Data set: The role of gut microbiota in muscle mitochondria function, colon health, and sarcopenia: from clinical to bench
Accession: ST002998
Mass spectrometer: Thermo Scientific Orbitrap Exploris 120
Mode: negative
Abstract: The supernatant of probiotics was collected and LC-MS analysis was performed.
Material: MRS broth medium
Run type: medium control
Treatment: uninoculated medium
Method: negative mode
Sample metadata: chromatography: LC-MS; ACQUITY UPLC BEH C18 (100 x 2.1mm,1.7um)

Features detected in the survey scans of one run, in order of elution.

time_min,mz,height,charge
4.18,419.1,7.0e5,-
4.18,436.2,6.3e5,1
4.18,345.1,6.1e5,-
4.18,398.2,4.3e5,-
4.18,418.2,2.9e5,-
4.18,447.1,2.8e5,-
4.18,346.1,2.7e5,-
4.18,159.0,2.5e5,-
4.18,795.3,2.4e5,-
4.18,661.3,2.3e5,1
4.18,434.1,2.2e5,-
4.18,466.2,2.2e5,-
4.18,794.8,2.2e5,1
4.18,539.2,2.1e5,-
4.18,572.8,1.5e5,-
4.18,788.4,1.0e5,-
4.18,652.8,9.5e4,-
4.18,634.3,8.5e4,-
4.18,506.2,7.8e4,-
4.18,297.2,7.5e4,-
4.18,138.0,6.9e4,-
4.18,957.4,6.5e4,-
4.18,240.1,6.4e4,-
4.19,395.1,1.7e6,1
4.19,359.1,1.5e6,-
4.19,262.1,1.4e6,-
4.19,572.2,1.3e6,-
4.19,497.1,1.3e6,1
4.19,244.0,7.2e5,-
4.19,333.1,6.9e5,1
4.19,182.0,6.8e5,-
4.19,255.2,4.8e5,1
4.19,405.1,3.7e5,-
4.19,691.3,3.2e5,1
4.19,437.6,2.4e5,-
4.19,488.2,2.3e5,-
4.19,505.7,1.9e5,-
4.19,528.2,1.8e5,-
4.19,506.7,1.4e5,-
4.19,519.2,1.4e5,-
4.19,916.4,1.3e5,-
4.19,539.7,1.3e5,-
4.19,574.3,1.3e5,-
4.19,446.1,1.1e5,-
4.19,433.6,1.1e5,-
4.19,846.4,1.1e5,-
4.19,659.3,1.0e5,-
4.19,588.2,1.0e5,-
4.19,748.3,9.7e4,-
4.19,225.0,8.2e4,-
4.19,707.8,5.5e4,-
4.20,373.1,5.3e5,-
4.20,623.8,4.9e5,1
4.20,655.3,4.4e5,1
4.20,624.3,3.4e5,1
4.20,660.3,3.2e5,-
4.20,338.1,2.5e5,-
4.20,567.8,2.3e5,-
4.20,568.3,1.7e5,-
4.20,542.2,1.4e5,-
4.20,455.1,1.3e5,-
4.20,853.4,9.5e4,-
4.20,414.2,8.6e4,-
4.20,534.2,8.2e4,-
4.20,661.8,4.7e4,-
4.21,446.6,5.9e5,-
4.21,292.1,5.1e5,-
4.21,430.2,3.7e5,-
4.21,781.4,3.5e5,1
4.21,700.3,3.2e5,1
4.21,212.1,3.0e5,-
4.21,247.0,2.7e5,-
4.21,496.2,2.4e5,-
4.21,417.2,2.2e5,-
4.21,460.2,2.1e5,-
4.21,478.2,2.0e5,-
4.21,614.3,1.7e5,-
4.21,858.9,1.4e5,1
4.21,512.2,1.4e5,-
4.21,571.2,1.3e5,-
4.21,520.2,1.2e5,-
4.21,852.9,1.0e5,-
4.21,444.7,9.2e4,-
4.21,894.2,8.7e4,-
4.21,491.2,7.8e4,-
4.21,639.8,7.1e4,-
4.21,513.7,6.5e4,-
4.21,601.2,5.8e4,-
4.22,308.1,1.1e6,-
4.22,608.3,6.3e5,1
4.22,580.2,3.8e5,1
4.22,549.2,3.6e5,-
4.22,303.1,3.4e5,-
4.22,523.2,2.6e5,-
4.22,798.9,2.3e5,1
4.22,654.3,2.0e5,-
4.22,654.8,1.8e5,-
4.22,859.4,1.6e5,-
4.22,387.1,1.5e5,-
4.22,424.7,1.4e5,-
